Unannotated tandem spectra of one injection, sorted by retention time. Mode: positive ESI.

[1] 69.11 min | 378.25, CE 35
139.09=0.22
177.05=0.18
215.72=0.14
216.94=0.13
235.12=0.15
289.27=0.15
342.61=0.14
351.31=0.17
360.11=1.00
361.19=0.91

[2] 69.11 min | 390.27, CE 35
219.21=0.10
255.51=0.10
295.46=0.07
308.87=0.07
340.70=0.07
341.39=0.99
355.29=1.00
358.91=0.09
372.73=0.53
373.38=0.08

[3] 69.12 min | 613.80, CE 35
332.40=0.29
362.38=1.00
381.04=0.47
432.09=0.38
553.19=0.29
567.91=0.37
577.12=0.29
577.97=0.31
595.24=0.45
596.08=0.39

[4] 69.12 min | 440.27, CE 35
233.31=0.18
245.26=0.34
263.58=0.22
283.08=0.23
404.87=0.66
409.46=0.15
421.54=0.21
422.25=1.00
423.32=0.55
424.47=0.20

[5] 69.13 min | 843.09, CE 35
237.71=0.18
319.84=0.14
381.39=0.33
607.30=0.28
629.53=0.49
690.32=0.45
697.29=0.63
750.31=0.39
809.19=0.14
824.60=1.00

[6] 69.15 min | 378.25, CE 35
109.02=0.13
145.07=0.16
178.94=0.11
285.13=0.12
289.16=0.14
342.25=0.29
342.99=0.57
347.04=0.20
359.98=0.67
360.96=1.00

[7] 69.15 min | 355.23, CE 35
313.80=0.24
337.29=1.00

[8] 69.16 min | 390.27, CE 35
234.17=0.06
305.13=0.10
312.58=0.04
323.15=0.06
341.28=1.00
355.13=0.68
372.32=0.14
373.07=0.54
381.69=0.09

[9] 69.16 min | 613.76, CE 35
338.88=0.37
468.06=0.37
488.57=0.60
499.27=0.58
566.68=0.28
568.56=0.50
578.22=0.43
590.49=0.64
595.16=1.00
596.31=0.75

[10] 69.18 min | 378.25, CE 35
153.04=1.00
156.28=0.68
163.02=0.60
169.32=0.62
213.29=0.79
319.09=0.54
332.11=0.62
342.41=0.57
360.44=0.93
361.26=0.52

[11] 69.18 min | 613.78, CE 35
293.22=0.14
310.83=0.21
397.18=0.18
399.28=0.14
455.42=0.17
554.04=0.13
569.53=0.15
582.72=0.27
595.46=0.38
596.36=1.00

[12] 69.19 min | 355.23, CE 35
261.18=0.05
297.21=0.04
313.72=0.50
327.23=0.12
337.29=1.00

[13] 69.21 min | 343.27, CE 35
256.12=0.07
325.33=1.00

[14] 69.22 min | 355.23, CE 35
313.77=0.45
319.30=0.04
331.50=0.05
337.23=1.00

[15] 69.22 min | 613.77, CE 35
253.44=0.35
257.35=0.35
400.13=0.22
449.16=0.31
464.09=0.19
465.38=0.37
594.79=0.15
596.13=1.00
604.74=0.14
609.38=0.18

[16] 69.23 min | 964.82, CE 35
450.22=0.40
828.22=0.63
920.73=1.00

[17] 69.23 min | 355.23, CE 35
321.33=0.07
339.23=1.00

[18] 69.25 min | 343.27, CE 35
325.28=1.00

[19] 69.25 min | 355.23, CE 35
245.28=0.05
263.26=0.07
311.22=0.05
315.91=0.08
321.30=0.10
338.80=0.21
339.43=1.00

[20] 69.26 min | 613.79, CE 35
264.16=0.27
337.36=0.35
353.26=0.16
371.29=0.28
435.66=0.16
540.76=0.23
550.69=0.32
568.44=0.29
595.96=1.00
596.61=0.27

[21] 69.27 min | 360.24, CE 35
209.17=0.10
275.33=0.08
289.41=0.22
293.20=0.13
311.01=0.09
325.10=0.28
329.10=0.08
341.51=0.25
342.48=1.00
343.33=0.22

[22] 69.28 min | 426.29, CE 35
149.21=0.54
253.41=0.40
290.58=0.22
357.65=1.00
380.26=0.81
391.43=0.34
408.02=0.26
408.65=0.34
409.41=0.36
416.57=0.36

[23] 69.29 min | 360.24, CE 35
165.14=0.20
173.10=0.26
231.10=0.23
289.15=0.19
311.11=0.19
324.28=0.21
324.99=0.74
328.81=0.20
342.28=1.00
343.12=0.38

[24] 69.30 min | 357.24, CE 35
245.25=0.06
321.25=0.06
339.32=1.00

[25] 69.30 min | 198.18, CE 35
80.98=0.68
82.88=0.65
93.06=0.26
96.99=0.53
111.01=1.00
113.94=0.39
121.01=0.60
125.05=0.36
156.99=0.31
198.14=0.28

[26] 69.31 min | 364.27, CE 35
130.80=0.12
149.05=0.20
157.28=0.11
201.21=0.11
233.33=0.14
275.98=0.15
287.17=0.16
320.01=0.14
346.13=1.00
347.26=0.30

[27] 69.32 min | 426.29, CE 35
181.03=0.09
211.06=0.11
296.28=0.11
331.81=0.22
373.13=0.12
390.58=0.22
391.69=0.13
407.07=0.16
408.21=1.00
409.38=0.35

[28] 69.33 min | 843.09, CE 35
390.87=0.43
573.31=0.33
594.13=0.23
739.32=0.42
760.81=0.19
789.01=0.21
796.10=1.00
804.19=0.29
823.95=0.44
836.89=0.25

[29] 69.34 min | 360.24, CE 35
251.21=0.16
257.37=0.10
266.19=0.11
275.34=0.30
289.19=0.15
324.80=0.50
329.15=0.12
341.39=0.32
342.47=1.00
343.35=0.18

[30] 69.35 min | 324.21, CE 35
268.15=1.00

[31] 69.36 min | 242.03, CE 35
197.37=0.05
200.96=1.00
223.24=0.04
224.28=0.14

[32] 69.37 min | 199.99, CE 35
68.97=0.04
94.89=0.04
97.00=0.05
121.84=0.07
158.91=1.00
163.91=0.06
182.05=0.07
191.17=0.06

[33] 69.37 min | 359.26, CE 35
185.22=0.06
251.16=0.14
323.27=0.08
339.51=0.04
341.29=1.00

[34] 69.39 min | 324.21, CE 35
268.19=1.00

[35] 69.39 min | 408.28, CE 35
182.96=0.13
227.29=0.12
303.34=0.14
337.04=0.15
340.84=0.13
341.46=0.18
359.02=0.12
372.83=0.12
390.14=1.00
391.25=0.48

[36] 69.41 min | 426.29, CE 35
161.11=0.57
296.58=0.59
326.16=0.91
327.11=0.50
355.72=0.65
366.42=0.79
380.28=0.48
385.16=0.72
390.97=0.58
408.34=1.00

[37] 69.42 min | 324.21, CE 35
268.23=1.00

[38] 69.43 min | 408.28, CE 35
133.14=0.14
219.29=0.15
237.13=0.20
241.35=0.21
243.03=0.31
296.35=0.20
323.19=0.16
341.26=1.00
390.28=0.95
391.43=0.51

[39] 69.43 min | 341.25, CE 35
164.75=0.06
183.17=0.05
231.17=0.05
247.17=0.07
323.27=1.00

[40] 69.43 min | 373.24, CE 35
183.05=0.18
239.21=0.10
281.17=0.24
314.14=0.07
327.33=0.14
329.30=0.08
337.01=0.08
337.64=0.06
344.94=0.14
355.27=1.00

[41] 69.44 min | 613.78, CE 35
310.99=0.29
337.26=0.51
459.29=0.69
535.46=0.60
553.37=0.76
567.60=0.17
568.22=0.13
595.40=0.46
596.76=0.52
604.94=1.00

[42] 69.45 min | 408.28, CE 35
283.08=0.22
285.28=0.23
323.30=0.29
341.06=0.79
350.14=0.23
355.16=0.24
359.26=0.20
372.33=0.22
390.34=1.00
391.29=0.61

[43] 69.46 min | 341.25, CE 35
247.31=0.05
299.95=0.05
323.33=1.00

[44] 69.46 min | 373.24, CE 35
197.09=0.11
231.09=0.09
235.23=0.11
279.34=0.29
281.39=0.23
301.19=0.07
324.35=0.06
327.31=0.08
337.29=0.36
355.18=1.00

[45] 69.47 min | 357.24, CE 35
251.48=0.17
265.38=0.07
295.99=0.06
298.95=0.06
313.34=0.08
323.28=0.08
341.35=1.00

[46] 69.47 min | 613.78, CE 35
309.04=0.60
353.25=0.43
417.28=0.29
500.85=0.31
526.29=0.31
555.21=0.35
569.46=0.36
593.24=0.57
595.45=1.00
600.92=0.32

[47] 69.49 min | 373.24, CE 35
151.07=0.10
225.18=0.07
265.36=0.09
279.30=0.16
281.40=0.13
327.22=0.13
329.06=0.11
337.21=0.19
354.81=0.38
355.43=1.00

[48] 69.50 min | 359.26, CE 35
247.38=0.05
251.31=0.21
309.02=0.07
310.49=0.05
315.39=0.04
323.14=0.07
339.47=0.05
341.24=1.00

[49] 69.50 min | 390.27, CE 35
222.21=0.05
241.01=0.05
309.17=0.07
327.34=0.07
341.28=1.00
345.12=0.06
355.20=0.37
359.09=0.43
371.94=0.14
373.11=0.41

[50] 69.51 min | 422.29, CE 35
219.07=0.38
233.50=0.27
243.30=0.29
281.17=0.40
297.24=0.64
337.45=0.59
354.99=0.30
369.54=0.38
404.27=1.00
418.48=0.47

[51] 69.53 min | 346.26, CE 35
120.87=0.43
249.44=0.24
253.14=0.57
271.88=0.26
275.30=0.76
293.46=0.24
297.20=0.24
310.93=0.40
328.21=1.00
329.14=0.65

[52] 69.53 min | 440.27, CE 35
146.48=0.71
188.66=0.36
219.27=0.15
353.47=0.51
393.88=0.28
401.60=0.40
404.78=1.00
405.56=0.31
407.07=0.31
422.51=0.72

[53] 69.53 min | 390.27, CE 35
196.97=0.04
253.20=0.04
254.92=0.05
337.38=0.07
341.34=1.00
353.94=0.11
355.02=0.35
358.22=0.07
358.90=0.11
372.98=0.33

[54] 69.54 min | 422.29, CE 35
199.06=0.36
265.15=0.52
271.46=0.51
277.13=0.39
297.21=0.59
337.22=1.00
344.23=0.36
355.38=0.58
372.89=0.47
404.55=0.71

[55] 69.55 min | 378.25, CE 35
129.40=0.28
136.76=0.25
144.89=0.29
151.36=0.28
169.15=0.35
240.81=0.21
323.86=0.37
343.04=1.00
360.41=0.60
361.21=0.73

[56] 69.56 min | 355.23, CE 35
261.45=0.04
313.74=0.32
318.86=0.05
337.26=1.00

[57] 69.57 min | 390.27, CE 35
222.63=0.04
256.26=0.06
326.95=0.06
341.29=1.00
354.60=0.06
355.35=0.46
359.03=0.24
370.43=0.05
372.22=0.37
373.22=0.28

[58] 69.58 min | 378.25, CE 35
175.26=0.14
207.35=0.17
219.20=0.10
270.53=0.20
288.98=0.11
290.10=0.13
342.34=0.16
343.14=0.25
360.38=0.73
361.20=1.00

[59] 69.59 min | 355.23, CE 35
313.87=0.24
337.32=1.00

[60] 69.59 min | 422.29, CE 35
229.16=0.43
265.61=0.36
321.76=0.27
337.41=0.46
355.05=0.32
369.27=0.32
387.22=0.23
403.30=0.32
404.11=0.64
405.27=1.00

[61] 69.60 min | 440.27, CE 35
151.00=0.26
179.17=0.24
199.06=0.37
231.04=0.15
263.77=0.13
353.26=0.15
397.03=0.32
415.23=0.23
422.20=1.00
431.17=0.67

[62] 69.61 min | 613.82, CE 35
241.05=0.18
316.13=0.16
389.91=0.40
455.20=0.16
515.12=0.28
567.50=1.00
570.22=0.31
572.77=0.25
595.23=0.22

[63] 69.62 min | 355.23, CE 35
201.08=0.05
203.21=0.05
221.25=0.06
269.25=0.04
281.29=0.05
313.84=0.45
327.18=0.19
331.92=0.04
337.28=1.00

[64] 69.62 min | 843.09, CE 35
229.25=0.38
807.31=0.44
824.66=0.22
828.58=0.45
831.44=1.00

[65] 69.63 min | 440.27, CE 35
147.99=1.00
153.21=0.44
178.05=0.94
181.14=0.52
307.84=0.99
335.00=0.67
376.38=0.81
390.92=0.84
421.45=0.44
422.36=0.50

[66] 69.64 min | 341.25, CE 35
325.23=1.00

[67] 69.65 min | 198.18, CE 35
81.12=0.52
83.05=0.97
95.13=0.71
97.05=1.00
99.83=0.58
108.97=0.57
111.03=0.54
156.17=0.50
157.07=0.69
180.08=0.72

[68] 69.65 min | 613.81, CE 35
265.09=0.37
283.44=0.37
323.30=0.71
455.04=0.89
469.50=0.34
493.72=1.00
525.26=0.20
560.35=0.37
574.97=0.25
595.08=0.81

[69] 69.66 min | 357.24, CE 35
245.41=0.04
263.37=0.05
315.71=0.09
321.24=0.12
339.23=1.00

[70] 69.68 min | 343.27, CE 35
325.25=1.00

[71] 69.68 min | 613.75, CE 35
248.96=0.71
285.32=0.66
415.26=0.59
469.58=0.46
517.49=0.81
572.73=0.76
575.20=0.52
578.51=0.65
585.10=1.00
595.39=0.89

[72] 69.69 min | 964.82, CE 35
758.28=0.37
864.09=1.00

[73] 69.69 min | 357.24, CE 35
315.93=0.05
339.37=1.00

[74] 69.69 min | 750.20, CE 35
619.59=0.28
634.29=0.13
653.92=0.11
686.78=0.46
708.32=0.07
728.96=1.00

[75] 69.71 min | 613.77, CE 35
295.20=0.08
401.80=0.35
486.06=0.21
520.51=0.42
549.88=0.12
575.18=0.20
579.26=0.18
594.98=0.33
596.43=1.00
606.02=0.16

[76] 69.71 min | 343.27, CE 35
307.29=0.05
325.25=1.00
326.04=0.08

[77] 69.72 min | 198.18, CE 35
80.90=0.62
83.02=0.57
95.03=0.41
96.95=0.55
110.90=0.36
114.00=0.37
121.08=1.00
156.07=0.65
179.96=0.31
189.65=0.44

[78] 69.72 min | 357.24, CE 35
160.90=0.06
209.07=0.05
245.29=0.06
315.98=0.05
339.25=1.00
340.12=0.05

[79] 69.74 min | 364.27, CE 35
155.17=0.37
165.23=0.18
182.98=0.11
187.24=0.12
207.25=0.29
211.30=0.12
259.33=0.12
276.32=0.21
301.09=0.26
346.17=1.00

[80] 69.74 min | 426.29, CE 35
133.14=0.20
240.02=0.09
283.87=0.15
366.25=0.22
372.29=0.76
385.14=0.14
390.45=0.44
391.21=1.00
408.12=0.14

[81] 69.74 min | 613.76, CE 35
191.19=0.50
309.13=0.35
357.35=0.17
408.31=0.21
595.43=1.00
596.07=0.78

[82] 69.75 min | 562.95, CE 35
175.26=0.95
271.33=1.00
545.46=0.22

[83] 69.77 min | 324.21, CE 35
268.24=1.00

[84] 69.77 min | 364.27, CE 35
121.01=0.13
122.92=0.16
151.08=0.26
181.06=0.24
193.82=0.15
237.19=0.22
244.14=0.28
329.02=0.36
346.17=1.00
347.65=0.29

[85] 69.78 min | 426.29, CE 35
204.99=0.41
229.15=1.00
240.95=0.36
281.24=0.50
338.46=0.29
380.01=0.44
381.61=0.93
389.58=0.37
408.24=0.43
408.85=0.27

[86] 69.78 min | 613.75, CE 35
309.55=0.29
314.95=0.27
353.01=0.21
455.16=0.21
477.44=1.00
511.41=0.47
539.26=0.54
541.20=0.13
549.43=0.51
578.00=0.31

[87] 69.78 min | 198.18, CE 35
68.92=0.32
83.20=0.14
94.91=0.14
96.86=1.00
107.06=0.37
108.95=0.17
121.14=0.22
156.36=0.15
174.84=0.50
177.81=0.47

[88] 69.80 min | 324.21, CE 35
268.15=1.00

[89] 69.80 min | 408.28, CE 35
343.40=0.28
345.08=0.20
350.42=0.49
365.79=0.86
372.14=1.00
373.05=0.34
390.61=0.36

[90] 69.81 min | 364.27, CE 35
163.00=0.11
165.20=0.13
203.33=0.12
217.50=0.08
259.35=0.11
277.36=0.08
295.59=0.12
329.06=0.23
346.14=1.00
347.17=0.42

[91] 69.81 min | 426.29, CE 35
175.94=0.17
212.85=0.27
259.38=0.35
283.19=0.21
327.59=0.40
368.20=0.24
407.14=0.68
408.46=1.00
409.44=0.37
417.58=0.47

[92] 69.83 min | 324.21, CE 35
268.14=1.00

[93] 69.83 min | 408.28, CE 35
132.01=0.36
215.32=0.46
235.98=0.32
341.02=1.00
391.05=0.35

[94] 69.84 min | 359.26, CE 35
247.47=0.04
251.24=0.25
252.97=0.04
265.26=0.05
296.13=0.04
312.09=0.06
315.23=0.06
317.66=0.08
328.08=0.08
341.25=1.00

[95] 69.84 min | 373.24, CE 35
158.89=0.07
185.06=0.08
199.18=0.21
204.80=0.10
221.54=0.14
233.47=0.14
245.32=0.07
281.40=0.12
294.86=0.09
355.27=1.00

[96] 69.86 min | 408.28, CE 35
171.28=0.34
225.25=0.36
256.32=0.43
285.20=0.52
323.39=0.48
330.25=0.38
337.18=0.48
343.16=0.32
355.34=1.00
390.39=0.98

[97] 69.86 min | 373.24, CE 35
160.99=0.05
179.03=0.10
257.30=0.13
265.19=0.10
281.35=0.12
328.31=0.05
337.44=0.07
342.04=0.06
355.28=1.00
356.14=0.05

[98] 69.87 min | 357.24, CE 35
246.98=0.05
251.44=0.05
257.15=0.06
265.39=0.08
288.01=0.11
341.27=1.00

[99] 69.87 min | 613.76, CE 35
309.14=0.58
325.22=0.32
327.15=0.32
413.35=0.30
499.25=0.34
555.35=0.35
567.74=0.34
577.90=0.69
595.51=1.00
612.14=0.41

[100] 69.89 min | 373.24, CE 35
159.00=0.06
279.38=0.07
281.08=0.22
283.30=0.05
326.90=0.10
336.63=0.08
349.33=0.07
354.62=0.09
355.28=1.00
356.07=0.06

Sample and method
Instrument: LTQ-FT (Thermo Fisher Scientific)
Sample: blank or medium control
Data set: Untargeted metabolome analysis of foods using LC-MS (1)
